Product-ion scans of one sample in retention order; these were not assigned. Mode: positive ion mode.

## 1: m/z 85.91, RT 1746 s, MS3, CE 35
|mz|Relative|
|-----|-----|
|69.0496|100|

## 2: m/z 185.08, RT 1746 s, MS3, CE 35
|mz|Relative|
|-----|-----|
|60.0989|1|
|72.0203|12|
|86.0258|100|
|150.1682|2|
|156.5502|8|

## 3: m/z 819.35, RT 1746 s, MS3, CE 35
|mz|Relative|
|-----|-----|
|470.3170|8|
|488.2708|11|
|505.9855|9|
|557.4108|17|
|558.2729|8|
|603.4995|49|
|673.1440|13|
|686.3807|12|
|691.3643|75|
|722.4407|8|
|732.4870|10|
|765.4705|14|
|783.4448|26|
|801.4472|100|

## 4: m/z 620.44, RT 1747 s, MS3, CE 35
|mz|Relative|
|-----|-----|
|217.0938|3|
|231.3905|3|
|244.1522|5|
|245.2516|10|
|290.1351|4|
|372.0038|2|
|377.2639|100|
|443.2718|11|
|470.7310|5|
|488.2961|14|
|505.4893|13|
|513.1895|3|
|602.3568|15|
|603.3632|59|

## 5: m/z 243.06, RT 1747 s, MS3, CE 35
|mz|Relative|
|-----|-----|
|60.0766|2|
|132.0196|8|
|197.0793|100|
|215.4304|3|
|224.9904|68|
|233.1206|2|

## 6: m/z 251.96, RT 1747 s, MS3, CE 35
|mz|Relative|
|-----|-----|
|220.0496|100|

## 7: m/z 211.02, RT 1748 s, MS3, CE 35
|mz|Relative|
|-----|-----|
|69.9975|3|
|125.9016|2|
|167.0424|5|
|183.0346|100|

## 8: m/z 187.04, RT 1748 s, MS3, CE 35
|mz|Relative|
|-----|-----|
|69.8676|100|
|141.2893|2|
|159.1070|1|
|169.1487|3|

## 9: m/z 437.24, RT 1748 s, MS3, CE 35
|mz|Relative|
|-----|-----|
|137.9903|5|
|156.0631|4|
|175.2298|2|
|207.0161|2|
|208.2372|3|
|225.0595|72|
|243.0579|100|
|322.3323|5|
|332.2947|42|
|340.2352|12|
|350.2149|15|
|362.1712|2|
|401.4618|1|
|419.2632|74|

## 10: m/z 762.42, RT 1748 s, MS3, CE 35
|mz|Relative|
|-----|-----|
|340.3461|8|
|419.3004|39|
|437.3546|35|
|450.4789|4|
|453.1356|6|
|657.3333|5|
|675.2916|9|
|718.4138|14|
|726.3875|4|
|732.5709|3|
|734.0980|8|
|744.4754|100|
|745.5068|11|
|753.1629|9|

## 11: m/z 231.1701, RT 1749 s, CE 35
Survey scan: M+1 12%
|mz|Relative|
|-----|-----|
|69.0456|1|
|71.9920|2|
|85.9348|100|
|117.9724|6|
|131.9787|3|
|185.1217|41|
|203.0486|2|
|213.1028|43|

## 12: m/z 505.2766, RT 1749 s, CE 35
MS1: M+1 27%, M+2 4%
|mz|Relative|
|-----|-----|
|184.0811|6|
|198.1032|6|
|208.0176|5|
|209.0765|36|
|225.0738|31|
|226.0375|78|
|243.0901|100|
|263.1870|57|
|340.3056|6|
|391.3434|5|
|470.3681|7|
|486.1713|5|
|487.2700|23|
|488.3226|59|

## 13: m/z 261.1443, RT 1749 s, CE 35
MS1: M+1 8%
|mz|Relative|
|-----|-----|
|129.0409|1|
|229.2906|1|
|243.0626|100|
|251.8434|3|
|255.1874|1|

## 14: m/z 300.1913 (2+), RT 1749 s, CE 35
|mz|Relative|
|-----|-----|
|169.0091|2|
|183.0743|18|
|187.1050|93|
|199.1440|8|
|211.0579|100|
|227.0241|40|
|229.1987|2|
|282.1768|6|
|283.2759|1|
|291.1340|3|
|291.7951|1|
|373.2578|76|
|428.3709|2|
|486.4442|1|

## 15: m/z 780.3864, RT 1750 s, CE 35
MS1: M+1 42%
|mz|Relative|
|-----|-----|
|225.0590|2|
|243.1520|4|
|332.2940|3|
|340.2304|2|
|419.3051|6|
|437.2883|100|
|536.2020|4|
|637.4199|1|
|657.4724|2|
|675.4074|10|
|721.1902|1|
|744.4042|9|
|762.3727|34|
|763.4908|2|

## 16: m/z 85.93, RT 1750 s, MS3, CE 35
|mz|Relative|
|-----|-----|
|68.8747|100|

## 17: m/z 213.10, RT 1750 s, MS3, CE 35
|mz|Relative|
|-----|-----|
|169.2302|2|
|185.0738|100|

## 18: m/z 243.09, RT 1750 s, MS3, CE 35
|mz|Relative|
|-----|-----|
|128.9489|5|
|197.9436|3|
|208.9951|4|
|225.1406|63|
|226.0563|100|

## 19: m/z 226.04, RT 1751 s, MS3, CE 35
|mz|Relative|
|-----|-----|
|125.5694|1|
|129.1167|32|
|166.1801|2|
|180.0483|12|
|182.2804|2|
|184.1693|24|
|198.1239|61|
|208.1165|44|
|209.1248|100|

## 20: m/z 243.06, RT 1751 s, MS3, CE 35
|mz|Relative|
|-----|-----|
|131.9955|14|
|197.1073|100|
|198.2305|2|
|224.9709|73|

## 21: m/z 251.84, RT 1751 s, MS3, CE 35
|mz|Relative|
|-----|-----|
|175.2514|62|
|179.0785|33|
|223.2843|100|

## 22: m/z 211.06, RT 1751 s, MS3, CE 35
|mz|Relative|
|-----|-----|
|69.9742|1|
|125.7078|4|
|149.9044|3|
|167.2150|6|
|181.4453|2|
|183.0813|100|

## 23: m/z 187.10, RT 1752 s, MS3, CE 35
|mz|Relative|
|-----|-----|
|69.9404|100|
|169.2761|6|

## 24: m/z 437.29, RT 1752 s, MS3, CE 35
|mz|Relative|
|-----|-----|
|137.7500|4|
|156.0248|2|
|179.0396|2|
|195.1569|2|
|208.1597|2|
|225.1382|84|
|243.0678|86|
|322.3527|3|
|332.2840|40|
|340.1965|15|
|350.2835|12|
|375.1622|3|
|401.3607|6|
|419.3520|100|

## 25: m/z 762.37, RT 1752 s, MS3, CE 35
|mz|Relative|
|-----|-----|
|225.0909|15|
|401.3954|12|
|419.1764|60|
|437.2086|27|
|562.7729|5|
|581.8929|4|
|600.1331|4|
|629.3217|4|
|657.6087|14|
|718.3608|10|
|726.5471|8|
|730.4434|4|
|738.2553|5|
|744.4810|100|

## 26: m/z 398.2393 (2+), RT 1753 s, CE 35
|mz|Relative|
|-----|-----|
|157.0841|2|
|185.0353|6|
|306.2044|100|
|389.1671|1|
|611.4144|30|
|623.4771|1|

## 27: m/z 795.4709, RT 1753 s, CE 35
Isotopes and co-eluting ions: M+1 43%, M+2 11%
|mz|Relative|
|-----|-----|
|311.1929|12|
|422.3040|7|
|439.2986|100|
|478.3328|10|
|495.3323|9|
|594.4979|7|
|606.3391|11|
|611.3939|87|
|623.3203|20|
|662.2996|11|
|663.3095|21|
|680.2937|5|
|777.5478|8|
|778.5477|13|

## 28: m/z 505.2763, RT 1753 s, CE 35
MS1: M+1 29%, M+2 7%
|mz|Relative|
|-----|-----|
|184.0347|7|
|191.0746|5|
|198.1149|10|
|208.2588|8|
|209.1657|34|
|225.2086|39|
|226.0950|70|
|243.1790|100|
|263.1395|58|
|340.2686|5|
|391.3174|7|
|486.3641|6|
|487.5124|20|
|488.3612|56|

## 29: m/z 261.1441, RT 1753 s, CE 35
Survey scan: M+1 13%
|mz|Relative|
|-----|-----|
|243.0920|100|

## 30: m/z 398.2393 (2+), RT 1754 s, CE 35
|mz|Relative|
|-----|-----|
|157.0732|2|
|185.0224|5|
|306.3046|100|
|611.3834|26|
|612.4637|5|

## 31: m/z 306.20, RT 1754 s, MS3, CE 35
|mz|Relative|
|-----|-----|
|128.9078|3|
|169.0592|83|
|173.1120|30|
|197.0655|100|
|198.0070|2|
|214.1462|2|
|225.3341|11|
|226.0063|16|
|243.2134|49|
|246.8002|5|
|268.6447|31|
|277.7344|6|
|288.8035|2|
|297.7723|37|

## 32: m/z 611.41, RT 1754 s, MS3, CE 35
|mz|Relative|
|-----|-----|
|209.1899|4|
|225.2180|4|
|226.0742|8|
|243.1606|25|
|311.2888|20|
|342.0338|2|
|352.3872|7|
|415.2418|5|
|421.2667|8|
|422.3068|12|
|439.3590|100|
|518.4826|2|
|593.4089|5|
|594.4258|10|

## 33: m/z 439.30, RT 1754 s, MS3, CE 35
|mz|Relative|
|-----|-----|
|184.0933|2|
|196.8614|6|
|198.2175|2|
|209.1033|7|
|225.3248|15|
|226.1452|27|
|243.1155|100|
|311.2981|88|
|325.2336|3|
|342.2802|4|
|352.3246|11|
|353.3342|16|
|421.3343|28|
|422.3616|29|

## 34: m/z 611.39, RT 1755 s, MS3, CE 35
|mz|Relative|
|-----|-----|
|225.4761|4|
|226.1729|8|
|243.1251|17|
|301.2054|3|
|311.2036|24|
|352.3603|6|
|353.2984|3|
|421.4692|6|
|422.4290|13|
|439.3909|100|
|524.7617|3|
|536.3979|6|
|593.3718|7|
|594.4892|5|

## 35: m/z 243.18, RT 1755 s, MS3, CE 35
|mz|Relative|
|-----|-----|
|129.0418|6|
|198.0743|1|
|207.9741|1|
|209.1452|3|
|225.2450|57|
|226.0723|100|

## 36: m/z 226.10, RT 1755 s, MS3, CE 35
|mz|Relative|
|-----|-----|
|129.0378|28|
|156.1302|2|
|180.2302|9|
|181.1361|2|
|184.0719|11|
|198.0497|47|
|208.0951|44|
|209.1288|100|

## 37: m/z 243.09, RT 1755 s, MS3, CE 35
|mz|Relative|
|-----|-----|
|131.9549|9|
|197.0345|100|
|225.0327|64|

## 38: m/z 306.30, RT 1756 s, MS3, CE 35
|mz|Relative|
|-----|-----|
|129.8937|2|
|168.9972|100|
|170.0329|8|
|173.0423|15|
|197.0038|80|
|198.0902|8|
|225.1484|4|
|226.1305|25|
|227.0493|3|
|243.1762|59|
|259.9096|4|
|268.7359|16|
|277.7299|2|
|297.7052|37|

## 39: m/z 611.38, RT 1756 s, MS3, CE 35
|mz|Relative|
|-----|-----|
|209.1783|2|
|225.1123|2|
|226.0067|8|
|243.0914|14|
|311.2792|21|
|352.1328|3|
|353.2067|7|
|421.3588|5|
|422.2673|7|
|439.2846|100|
|524.4579|4|
|536.4902|3|
|593.5013|3|
|594.5045|10|

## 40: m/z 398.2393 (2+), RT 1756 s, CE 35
|mz|Relative|
|-----|-----|
|157.0553|1|
|185.0373|4|
|306.2075|100|
|611.3931|25|
|623.4222|1|

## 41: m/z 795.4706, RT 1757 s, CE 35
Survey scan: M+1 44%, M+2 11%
|mz|Relative|
|-----|-----|
|311.2422|10|
|422.3593|8|
|439.3439|98|
|478.2768|8|
|495.3061|10|
|594.5704|6|
|606.4005|10|
|611.4067|100|
|623.3597|19|
|662.2595|6|
|663.3581|12|
|680.2358|5|
|777.5300|5|
|778.5539|11|

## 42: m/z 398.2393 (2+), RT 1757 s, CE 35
|mz|Relative|
|-----|-----|
|157.0935|1|
|185.0391|5|
|306.3067|100|
|611.4150|26|
|612.4449|5|

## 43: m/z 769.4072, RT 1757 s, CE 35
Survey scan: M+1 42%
|mz|Relative|
|-----|-----|
|557.3369|100|
|664.4363|2|
|751.4321|1|

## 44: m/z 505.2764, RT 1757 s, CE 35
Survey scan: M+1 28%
|mz|Relative|
|-----|-----|
|197.9702|13|
|208.0177|10|
|209.0891|31|
|225.0810|27|
|226.0344|87|
|243.1366|100|
|263.0821|66|
|340.2817|7|
|419.1305|21|
|419.8647|8|
|470.2536|7|
|486.2119|9|
|487.5169|21|
|488.4516|49|

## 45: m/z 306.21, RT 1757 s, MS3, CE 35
|mz|Relative|
|-----|-----|
|169.0128|89|
|173.0794|29|
|197.0769|100|
|209.1628|2|
|214.3244|1|
|225.1880|8|
|226.1451|29|
|243.0632|60|
|257.8575|2|
|259.9852|2|
|268.7501|25|
|277.8072|4|
|283.3978|3|
|297.5961|33|

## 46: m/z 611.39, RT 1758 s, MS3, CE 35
|mz|Relative|
|-----|-----|
|196.8373|3|
|197.5367|3|
|209.2757|3|
|226.0941|11|
|243.1979|22|
|311.0599|22|
|352.2729|4|
|353.3026|5|
|415.3227|4|
|422.4233|3|
|439.3866|100|
|536.3030|3|
|593.5494|6|
|594.6002|6|

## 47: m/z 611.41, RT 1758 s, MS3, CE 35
|mz|Relative|
|-----|-----|
|225.2372|12|
|226.1910|8|
|243.1292|19|
|301.1321|3|
|311.2620|14|
|352.2222|3|
|353.3781|3|
|415.3443|3|
|421.2792|5|
|422.4328|11|
|439.3086|100|
|536.5319|4|
|593.5323|10|
|594.5632|8|

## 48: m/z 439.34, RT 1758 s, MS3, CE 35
|mz|Relative|
|-----|-----|
|184.0181|1|
|196.9550|6|
|198.0365|4|
|209.0475|9|
|225.1426|22|
|226.0447|28|
|243.1031|99|
|293.2745|2|
|311.2409|100|
|352.2363|20|
|353.2277|17|
|403.6179|3|
|421.2395|33|
|422.2186|36|

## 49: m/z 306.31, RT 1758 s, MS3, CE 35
|mz|Relative|
|-----|-----|
|129.1465|5|
|169.1050|87|
|170.1361|5|
|173.0665|21|
|197.0581|100|
|198.1716|5|
|225.1643|10|
|226.1519|21|
|243.0978|56|
|244.1763|7|
|262.8428|6|
|268.7963|24|
|297.7214|29|
|298.3833|7|

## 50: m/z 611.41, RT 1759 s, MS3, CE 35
|mz|Relative|
|-----|-----|
|197.1103|5|
|225.2895|5|
|226.1047|6|
|243.2131|26|
|311.2586|19|
|352.3659|4|
|353.2220|4|
|415.3546|4|
|421.2712|6|
|422.2371|14|
|439.3876|100|
|536.5455|4|
|593.5019|6|
|594.3905|7|

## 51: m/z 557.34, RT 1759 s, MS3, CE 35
|mz|Relative|
|-----|-----|
|226.1001|12|
|240.0472|6|
|241.1414|8|
|305.2637|9|
|323.2585|22|
|328.1710|20|
|345.1863|42|
|355.2881|27|
|424.4152|13|
|442.3251|8|
|452.2665|100|
|460.3322|85|
|470.3013|33|
|539.3264|63|

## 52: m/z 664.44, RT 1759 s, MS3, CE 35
|mz|Relative|
|-----|-----|
|322.9624|11|
|377.4136|5|
|435.4529|20|
|452.3545|100|
|533.4631|51|
|547.4877|9|
|565.5500|58|
|589.5533|6|
|619.0392|9|
|629.6562|5|
|636.6341|67|
|646.2679|19|
|646.9125|8|
|647.5847|10|

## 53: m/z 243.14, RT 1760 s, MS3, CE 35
|mz|Relative|
|-----|-----|
|129.1886|4|
|198.1093|2|
|209.1528|6|
|225.0831|32|
|226.1573|100|

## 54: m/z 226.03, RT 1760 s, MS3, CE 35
|mz|Relative|
|-----|-----|
|129.0243|25|
|137.0246|1|
|179.9925|7|
|181.7489|1|
|184.0131|8|
|198.0059|57|
|208.1214|56|
|209.1234|100|

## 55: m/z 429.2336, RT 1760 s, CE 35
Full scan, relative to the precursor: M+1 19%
|mz|Relative|
|-----|-----|
|245.1711|100|

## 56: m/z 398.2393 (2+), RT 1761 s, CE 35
|mz|Relative|
|-----|-----|
|157.0621|2|
|185.0045|6|
|306.2639|100|
|388.9789|5|
|611.3863|28|

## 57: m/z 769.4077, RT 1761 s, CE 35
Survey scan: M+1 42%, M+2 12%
|mz|Relative|
|-----|-----|
|557.3297|100|
|664.4575|1|

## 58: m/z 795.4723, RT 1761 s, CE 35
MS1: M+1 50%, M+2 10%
|mz|Relative|
|-----|-----|
|243.2026|8|
|311.1877|7|
|422.3317|5|
|439.2892|100|
|478.3562|11|
|495.2490|10|
|594.4666|7|
|606.4966|9|
|611.3957|99|
|623.3597|17|
|662.6149|10|
|663.3605|11|
|680.3763|6|
|778.5742|13|

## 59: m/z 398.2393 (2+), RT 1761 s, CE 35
|mz|Relative|
|-----|-----|
|157.1072|2|
|185.0413|5|
|306.3389|100|
|389.5901|3|
|611.4184|24|
|612.4156|5|

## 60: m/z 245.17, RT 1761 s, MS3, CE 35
|mz|Relative|
|-----|-----|
|69.9532|12|
|116.1813|4|
|130.0208|6|
|147.9660|99|
|157.7453|2|
|170.5841|1|
|199.0820|18|
|227.0710|100|

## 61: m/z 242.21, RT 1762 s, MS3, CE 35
|mz|Relative|
|-----|-----|
|129.1022|61|
|197.2130|100|
|225.2342|18|

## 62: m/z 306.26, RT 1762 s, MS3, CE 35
|mz|Relative|
|-----|-----|
|169.0617|100|
|173.1157|15|
|187.0866|3|
|197.0907|80|
|209.5343|3|
|224.9573|9|
|225.9291|11|
|243.1793|65|
|260.2660|5|
|268.7018|14|
|277.6211|5|
|283.2673|5|
|288.7432|6|
|297.7565|34|

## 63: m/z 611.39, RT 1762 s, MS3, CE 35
|mz|Relative|
|-----|-----|
|225.3894|10|
|243.1109|21|
|265.1686|3|
|311.1227|17|
|352.1051|10|
|353.2025|4|
|421.4151|4|
|422.2400|4|
|439.2921|100|
|439.8984|5|
|524.3262|5|
|536.3705|5|
|593.2892|8|
|594.6072|9|

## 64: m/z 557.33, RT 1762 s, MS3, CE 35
|mz|Relative|
|-----|-----|
|226.0780|17|
|240.0355|11|
|241.0713|11|
|258.1078|8|
|305.1447|13|
|323.2877|26|
|328.2009|19|
|345.2032|45|
|355.2075|20|
|424.3484|21|
|452.2878|100|
|460.2330|99|
|470.3344|36|
|539.3071|66|

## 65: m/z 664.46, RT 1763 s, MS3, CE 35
|mz|Relative|
|-----|-----|
|305.2501|6|
|309.9574|11|
|323.1263|26|
|338.2583|7|
|355.1630|7|
|389.1929|6|
|416.0403|6|
|452.3250|82|
|549.3817|11|
|565.3439|95|
|567.5719|8|
|629.0997|7|
|636.5162|100|
|646.5416|33|

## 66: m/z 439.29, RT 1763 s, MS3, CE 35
|mz|Relative|
|-----|-----|
|129.0988|3|
|180.4505|2|
|183.9209|4|
|196.9740|4|
|208.1367|3|
|209.0190|13|
|225.2143|13|
|226.1248|38|
|243.1613|100|
|311.2913|83|
|352.2383|18|
|353.2617|16|
|421.2776|43|
|422.3894|41|

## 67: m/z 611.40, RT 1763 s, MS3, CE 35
|mz|Relative|
|-----|-----|
|209.2318|12|
|225.0995|4|
|226.0639|4|
|243.1197|24|
|301.2724|4|
|311.2045|21|
|352.1469|6|
|353.2908|4|
|415.4608|5|
|421.3325|3|
|422.4029|17|
|439.3133|100|
|593.3813|17|
|594.5460|6|

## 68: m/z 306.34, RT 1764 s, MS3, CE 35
|mz|Relative|
|-----|-----|
|128.9431|2|
|169.0872|100|
|173.0655|33|
|197.0583|76|
|197.9666|9|
|225.2849|12|
|226.1425|21|
|243.1761|41|
|260.1257|4|
|268.7866|20|
|277.7951|15|
|284.2538|4|
|297.7125|35|
|301.4286|2|

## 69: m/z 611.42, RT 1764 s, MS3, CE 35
|mz|Relative|
|-----|-----|
|197.0676|3|
|225.3875|8|
|226.1241|8|
|243.1398|21|
|311.2322|24|
|325.3796|3|
|352.3005|8|
|415.4994|4|
|422.3204|12|
|439.3055|100|
|524.2956|4|
|536.4236|3|
|593.5634|3|
|594.3243|10|

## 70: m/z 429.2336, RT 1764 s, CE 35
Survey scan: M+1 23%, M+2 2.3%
|mz|Relative|
|-----|-----|
|245.0836|100|
|419.8133|1|

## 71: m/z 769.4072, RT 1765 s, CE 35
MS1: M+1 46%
|mz|Relative|
|-----|-----|
|557.3417|100|
|664.4343|3|

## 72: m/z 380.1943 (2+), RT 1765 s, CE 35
|mz|Relative|
|-----|-----|
|229.1933|9|
|272.2194|53|
|323.8201|9|
|339.1837|20|
|348.9804|11|
|357.1730|45|
|362.9018|30|
|371.3975|87|
|403.2923|100|
|404.2498|12|
|470.1490|11|
|531.3517|28|
|646.4271|86|
|647.4540|16|

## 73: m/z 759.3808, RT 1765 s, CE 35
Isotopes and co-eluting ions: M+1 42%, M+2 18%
|mz|Relative|
|-----|-----|
|255.1616|1|
|272.2341|2|
|357.2426|2|
|386.2691|1|
|513.3350|17|
|514.3736|7|
|531.3397|100|
|611.4990|1|
|628.4377|4|
|646.5026|3|
|724.4653|1|
|725.4051|1|
|741.6582|14|
|742.4780|18|

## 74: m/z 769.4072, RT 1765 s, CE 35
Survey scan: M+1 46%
|mz|Relative|
|-----|-----|
|527.2806|2|
|557.3515|84|
|558.3195|100|
|664.6163|2|
|665.4643|3|
|752.4736|3|

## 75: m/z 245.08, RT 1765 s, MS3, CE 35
|mz|Relative|
|-----|-----|
|67.8565|1|
|69.9255|18|
|115.8654|5|
|129.9922|10|
|147.9490|100|
|154.1898|2|
|199.1296|14|
|227.0643|99|

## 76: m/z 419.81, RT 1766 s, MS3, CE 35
|mz|Relative|
|-----|-----|
|154.8846|12|
|187.3451|10|
|225.0163|22|
|230.1163|5|
|355.4893|10|
|377.2249|100|
|381.0201|24|
|397.2386|50|

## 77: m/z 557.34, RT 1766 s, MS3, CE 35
|mz|Relative|
|-----|-----|
|226.1292|15|
|240.1407|11|
|258.1456|6|
|305.1818|10|
|323.2308|20|
|328.2422|18|
|345.1940|40|
|355.3084|15|
|424.3321|11|
|442.2629|6|
|452.3702|100|
|460.3259|87|
|470.2872|30|
|539.3094|49|

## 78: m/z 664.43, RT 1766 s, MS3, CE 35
|mz|Relative|
|-----|-----|
|277.2476|6|
|421.3544|5|
|434.1878|10|
|435.2363|13|
|442.0536|12|
|452.3880|100|
|470.4841|10|
|488.3359|13|
|549.3530|10|
|565.3504|28|
|567.4802|6|
|629.3887|16|
|636.4771|62|
|646.6610|6|

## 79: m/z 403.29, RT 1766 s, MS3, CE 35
|mz|Relative|
|-----|-----|
|158.1544|3|
|173.8771|3|
|175.1732|37|
|282.3448|6|
|316.3017|6|
|325.3279|4|
|341.4675|4|
|343.2256|5|
|350.1043|8|
|367.2206|100|
|368.3354|4|
|369.3837|4|
|385.2655|43|
|386.3088|16|

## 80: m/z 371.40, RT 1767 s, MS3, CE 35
|mz|Relative|
|-----|-----|
|183.0664|4|
|272.2023|86|
|273.1387|5|
|314.7513|22|
|339.2101|4|
|339.9318|2|
|347.9764|8|
|348.9803|21|
|349.8651|3|
|354.2450|6|
|362.6605|100|
|363.2633|24|
|364.7254|3|
|366.2859|2|

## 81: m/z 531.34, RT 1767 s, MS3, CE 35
|mz|Relative|
|-----|-----|
|212.2387|2|
|242.0789|2|
|255.2347|4|
|272.3306|2|
|496.3072|4|
|497.4243|2|
|513.3568|100|
|514.3906|36|

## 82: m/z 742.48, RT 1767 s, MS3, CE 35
|mz|Relative|
|-----|-----|
|255.3287|14|
|272.2195|10|
|340.2346|13|
|368.2175|8|
|513.3828|19|
|514.5215|27|
|531.2923|35|
|594.4415|8|
|609.7674|11|
|611.2878|100|
|613.3947|15|
|629.3708|39|
|724.7358|29|
|725.5262|43|

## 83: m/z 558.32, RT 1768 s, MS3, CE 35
|mz|Relative|
|-----|-----|
|323.1823|15|
|324.2574|17|
|328.2442|27|
|345.2949|35|
|346.1605|28|
|425.4243|24|
|452.2898|55|
|453.2659|97|
|460.2763|55|
|461.3153|100|
|470.3369|16|
|471.3737|45|
|539.5077|26|
|540.2979|66|

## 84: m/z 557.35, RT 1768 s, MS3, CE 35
|mz|Relative|
|-----|-----|
|226.1341|15|
|241.1289|9|
|258.0832|8|
|305.2362|10|
|323.1974|19|
|328.2153|14|
|345.1751|38|
|355.2697|20|
|424.3093|18|
|452.3177|100|
|460.2552|92|
|470.3032|30|
|539.3109|57|
|540.3428|10|

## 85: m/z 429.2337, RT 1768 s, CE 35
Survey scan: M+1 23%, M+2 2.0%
|mz|Relative|
|-----|-----|
|245.1750|100|
|343.1678|1|
|419.7555|1|

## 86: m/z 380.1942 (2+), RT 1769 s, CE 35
|mz|Relative|
|-----|-----|
|272.1974|50|
|339.2045|25|
|357.1871|41|
|358.0898|10|
|362.5783|22|
|363.2894|13|
|371.4616|78|
|394.2144|11|
|403.3194|100|
|404.3618|13|
|488.3214|11|
|531.3441|29|
|646.4089|92|
|647.4944|17|

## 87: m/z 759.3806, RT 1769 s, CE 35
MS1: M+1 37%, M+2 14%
|mz|Relative|
|-----|-----|
|272.2375|1|
|357.1122|2|
|513.3821|19|
|514.3488|7|
|531.3831|100|
|611.3518|1|
|628.4816|3|
|646.4343|3|
|724.3073|2|
|741.4530|11|
|742.4368|18|

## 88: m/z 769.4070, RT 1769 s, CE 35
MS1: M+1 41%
|mz|Relative|
|-----|-----|
|557.3790|100|
|558.3536|46|
|664.4517|2|
|665.4372|2|

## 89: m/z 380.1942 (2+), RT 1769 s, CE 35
|mz|Relative|
|-----|-----|
|272.2322|49|
|339.1846|19|
|357.1492|43|
|362.8695|30|
|371.4187|100|
|372.2863|10|
|394.2002|10|
|403.3180|90|
|404.4003|15|
|470.1365|12|
|488.2960|10|
|531.3975|24|
|646.4356|90|
|647.3795|24|

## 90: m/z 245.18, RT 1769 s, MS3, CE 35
|mz|Relative|
|-----|-----|
|69.9514|14|
|115.8934|5|
|130.0625|4|
|147.9646|100|
|199.1763|7|
|227.1024|90|

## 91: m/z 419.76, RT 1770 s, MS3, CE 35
|mz|Relative|
|-----|-----|
|255.1802|100|
|323.2667|26|
|326.5442|39|
|343.1033|82|
|367.3649|24|
|389.1273|51|
|410.5648|45|

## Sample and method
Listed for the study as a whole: food metagenome, blank sample
Mass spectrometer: LTQ-FT (Thermo Fisher Scientific)
This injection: food: Natto; organism: food metagenome
Study: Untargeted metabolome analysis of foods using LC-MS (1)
